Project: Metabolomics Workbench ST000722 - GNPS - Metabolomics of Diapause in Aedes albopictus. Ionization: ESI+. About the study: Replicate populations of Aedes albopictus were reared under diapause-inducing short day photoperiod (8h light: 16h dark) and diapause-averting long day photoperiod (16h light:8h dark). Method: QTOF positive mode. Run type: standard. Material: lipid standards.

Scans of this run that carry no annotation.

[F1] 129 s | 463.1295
M/Z                RelativeIntensity
281.0504           999
223.0637           634
297.0818           405
207.0317           383
371.1008           357
355.0701           305
463.1326           216
266.9977           138
445.1201           111
149.0443           89
265.0183           74
341.0186           59
429.0873           41
167.0548           40

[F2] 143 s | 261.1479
M/Z                RelativeIntensity
98.9764            999
99.9777            366
158.9931           245
201.0333           220
141.0392           184
141.0076           132
140.0009           105
244.1661           104
160.0368           84
141.0020           79
201.0565           63
159.0323           56
59.0636            51

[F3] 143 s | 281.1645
M/Z                RelativeIntensity
151.0280           999
150.0259           831
149.0219           571
281.1669           282
207.0909           232
206.0859           92
205.0850           49
123.0306           43

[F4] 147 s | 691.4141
M/Z                RelativeIntensity
413.2632           999
691.4144           307
301.1392           294

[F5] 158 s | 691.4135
M/Z                RelativeIntensity
413.2627           999
301.1404           286
691.4159           272

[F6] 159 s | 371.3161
M/Z                RelativeIntensity
371.3156           999
59.0632            839
129.0539           553
268.9761           238
111.0439           220
259.1867           176
147.0652           154
241.1787           139
101.0601           131
354.3341           90
356.2356           65
88.1132            63
355.1127           62
71.0864            58
268.2572           56
166.9504           50
268.9992           49
266.9922           49
57.0721            47
354.2754           42
128.9548           41
311.1201           37
310.8986           37
335.2656           36
355.0659           34
354.2461           34
353.2221           34

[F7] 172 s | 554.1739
M/Z                RelativeIntensity
371.1002           999
355.0692           712
554.1742           284
223.0627           258
281.0507           226
266.9987           194
207.0313           100
537.1484           97
297.0817           58
519.1387           53

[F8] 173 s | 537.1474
M/Z                RelativeIntensity
371.1010           999
355.0695           724
266.9993           261
281.0507           203
223.0623           201
537.1537           168
207.0294           95
297.0827           65
519.1286           44
519.1477           43

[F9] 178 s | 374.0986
M/Z                RelativeIntensity
374.0989           999
269.9987           966
358.0629           939
269.0023           590
268.0001           461
358.0796           402
311.2555           331
326.3484           283
270.9778           206
339.2813           115
325.2784           113
88.1119            59
210.9117           45
74.0483            40

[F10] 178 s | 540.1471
M/Z                RelativeIntensity
400.9856           999
505.0762           930
523.0988           600
358.0744           544
341.0125           482
489.0572           457
281.0514           456
374.1136           354
373.1017           297
357.0669           283
223.0585           271
355.0663           250
372.0994           240
266.9945           234
523.3988           227
374.0908           227
283.0226           207
191.1076           198
415.0226           191
415.0448           190
207.0961           175
356.0735           167
371.0977           149
268.9852           145
343.0170           143
341.0281           122
326.9634           108
432.0942           92
344.0241           82
270.0036           82
207.0321           79
297.0889           76
523.1180           76
523.1502           76
523.3762           76
284.0426           74

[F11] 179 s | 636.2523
M/Z                RelativeIntensity
636.2477           999
525.0123           494
541.0433           309
462.9977           235
100.1125           234
446.9676           144
384.9490           130
576.0851           75
601.0688           60
619.0738           39
576.1257           29
197.0821           28
341.0919           21

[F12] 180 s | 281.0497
M/Z                RelativeIntensity
281.0511           999
151.0279           760
150.0268           713
149.0229           461
265.0189           249
248.9884           246
207.0924           152
206.0899           95
207.0322           45
121.0277           34
205.0831           32
205.0152           31

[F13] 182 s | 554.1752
M/Z                RelativeIntensity
371.0999           999
355.0688           898
223.0626           379
281.0504           304
554.1741           290
266.9985           249
537.1463           143
207.0314           132
297.0809           90
519.1358           82
341.0160           55
445.1178           43

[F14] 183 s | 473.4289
M/Z                RelativeIntensity
88.1133            999
473.4240           986
413.2596           563
414.2775           180
413.2843           149
88.0782            81

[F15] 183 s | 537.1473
M/Z                RelativeIntensity
371.1004           999
355.0710           528
266.9977           245
223.0621           219
281.0545           211
207.0306           99
537.1399           72
519.1422           63
341.0170           60
496.2766           60
297.0768           58
520.1481           48

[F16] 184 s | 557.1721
M/Z                RelativeIntensity
374.0989           999
557.1727           769
358.0680           643
373.0989           578
372.1027           476
357.0674           431
356.0681           311
540.1535           156
225.0601           150
224.0646           144
223.0643           132
283.0500           130
268.0018           122
282.0536           117
371.0987           114
268.9972           112
355.0730           106
284.0499           105
281.0536           91
266.9987           72
522.1414           72
207.0327           69
269.9940           68
226.0600           66
209.0324           55
208.0322           46

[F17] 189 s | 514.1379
M/Z                RelativeIntensity
403.0319           999
419.0620           376
135.0619           362
479.0985           360
514.1353           336
341.0154           263
497.1068           208
197.0776           133
387.0013           91
413.2639           85
324.9837           71
329.0149           56

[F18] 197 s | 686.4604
M/Z                RelativeIntensity
391.2836           999
279.1583           390
149.0225           373
686.4669           147
408.3043           135
205.0848           94
167.0322           75
221.1732           40

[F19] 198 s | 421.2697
M/Z                RelativeIntensity
421.2668           999
169.0256           763
112.9995           173
256.9990           91
59.0630            65
326.0375           63
361.1381           53
231.0116           51
314.0119           49
300.9865           48
171.1378           44
361.1603           42
404.1335           36
256.9612           36
404.1511           34
361.0161           32
335.1513           31

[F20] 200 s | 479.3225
M/Z                RelativeIntensity
88.1126            999
479.3286           411
89.1160            231
59.0626            104

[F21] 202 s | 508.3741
M/Z                RelativeIntensity
508.3683           999
88.1139            409
355.0681           167
431.0689           142
118.1230           100
491.1284           95
467.3329           74
341.0212           69
118.0842           65
491.1681           55
429.0852           40
491.2855           38
281.0561           36
431.1181           36
415.0213           35
390.3606           34
341.0289           30
491.4068           28
118.0422           28
430.0974           27
230.2462           24
73.0510            22
88.0770            18
266.9974           17
371.2313           16

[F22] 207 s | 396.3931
M/Z                RelativeIntensity
396.3915           999
59.0629            884
295.1941           104
284.1631           65
239.1483           61
118.0857           61
379.3211           46
338.3399           43

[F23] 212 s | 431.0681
M/Z                RelativeIntensity
415.0394           999
326.9690           638
343.0175           454
73.0501            120
341.0123           88
147.0664           87
326.9929           86
267.0020           78
396.3479           71
342.0095           66
342.0268           55
414.3250           49
414.3566           49
102.1273           48
209.0291           43
88.1067            42
292.8726           41

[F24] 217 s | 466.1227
M/Z                RelativeIntensity
431.0903           999
343.0161           348
449.1003           333
466.1228           131
281.0533           89
327.0338           80
341.0178           67
223.0616           66
343.0756           60
359.0991           53
342.0163           53
343.0527           46
326.9789           45

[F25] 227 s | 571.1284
M/Z                RelativeIntensity
413.2598           999
415.0375           455
477.0470           325
326.9604           251
135.0612           144
293.2063           119
493.0873           66
416.0316           61
562.9216           47
508.8680           45

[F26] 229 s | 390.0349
M/Z                RelativeIntensity
373.3148           999
355.2787           248
349.0587           230
149.0245           210
129.0558           168
372.3110           158
355.0686           139
373.1898           95
373.2463           95
148.0664           80
261.1921           80
149.0668           60
130.0596           56

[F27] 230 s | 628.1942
M/Z                RelativeIntensity
371.1003           999
355.0690           947
628.1921           510
445.1186           334
223.0630           300
281.0504           229
266.9983           213
341.0172           212
429.0874           191
593.1548           103
297.0810           101
207.0313           79
611.1624           73
241.0731           41

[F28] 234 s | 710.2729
M/Z                RelativeIntensity
710.2699           999
537.0183           384
100.1118           164
599.0322           134
135.0609           97
615.0522           75
650.1337           56
615.0765           52
525.0167           47
675.0978           43
197.0788           39
650.1003           32
675.0736           23
599.0743           23
693.0963           22
693.1234           16

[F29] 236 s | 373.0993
M/Z                RelativeIntensity
357.0707           999
268.9980           636
373.0997           578
267.0042           284
263.2416           150
252.9726           140
73.0491            130
355.0750           104
267.9950           99
283.0412           98
356.1096           97
356.2506           90
356.3125           90
270.9741           80
271.9394           76
313.3292           75
59.0639            41

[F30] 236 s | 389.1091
M/Z                RelativeIntensity
372.3227           999
129.0550           342
372.2296           181
223.0588           158
147.0647           145
207.0312           134
149.0235           130
371.3240           127
130.0551           121
281.0410           110
259.1910           108
111.0435           102
260.1926           101
242.1805           101
148.0656           61
241.1762           59
345.0147           52
101.0591           48
265.0193           45
167.0335           45

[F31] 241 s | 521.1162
M/Z                RelativeIntensity
281.0500           999
223.0634           794
521.1233           487
207.0300           356
430.0866           193
297.0829           171
299.0605           132
503.1106           128
341.0144           98
504.3004           64
265.0170           62
429.0952           44
131.0527           42
415.0276           41
458.9055           41

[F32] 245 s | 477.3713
M/Z                RelativeIntensity
477.3679           999
59.0630            220
296.1026           50
147.0798           26
460.2837           18
135.0615           12
436.3085           12
295.1120           10
376.2741           9

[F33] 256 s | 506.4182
M/Z                RelativeIntensity
506.4174           999
88.1133            649
489.3112           263
377.1883           145
433.2516           109
116.1417           45
321.1246           45
471.2269           38
281.0489           32

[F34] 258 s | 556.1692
M/Z                RelativeIntensity
556.1697           999
281.0506           809
371.1017           684
223.0630           563
355.0705           533
297.0818           393
207.0314           270
299.0774           153
267.0008           145
225.0581           135

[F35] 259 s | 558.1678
M/Z                RelativeIntensity
558.1683           999
373.0972           440
283.0494           350
357.0663           302
281.0530           285
223.0630           277
225.0609           242
299.0791           239
371.1028           148
297.0840           137
282.0472           134
372.1017           127
207.0326           123
209.0309           102
355.0706           100
356.0691           96
301.0739           89
298.0807           82
266.9989           73
224.0626           70
227.0520           70
268.9959           64
208.0345           47
300.0798           39
267.9961           29
475.0319           22
462.9928           22
475.0174           21
226.0611           20
281.0780           18

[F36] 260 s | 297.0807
M/Z                RelativeIntensity
149.0221           999
150.0264           938
280.1616           442
206.0874           246
205.0886           146
281.0531           51
122.0314           41

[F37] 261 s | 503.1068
M/Z                RelativeIntensity
503.1043           999
281.0511           996
415.0327           210
326.9647           128
147.0644           110
341.0244           107
265.0183           72
207.0309           64
440.9466           61
221.0812           53
301.1429           52
468.3905           44

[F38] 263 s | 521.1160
M/Z                RelativeIntensity
281.0507           999
223.0633           803
207.0316           414
521.1178           288
299.0617           148
297.0812           122
503.1070           95

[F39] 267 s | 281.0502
M/Z                RelativeIntensity
151.0281           999
281.0508           832
150.0260           762
149.0227           543
265.0201           197
207.0902           196
248.9884           178
206.0894           79
205.0860           49

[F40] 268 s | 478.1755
M/Z                RelativeIntensity
88.1132            999
371.1001           186
281.0508           171
355.0682           157
478.1775           83
297.0811           59
266.9995           52
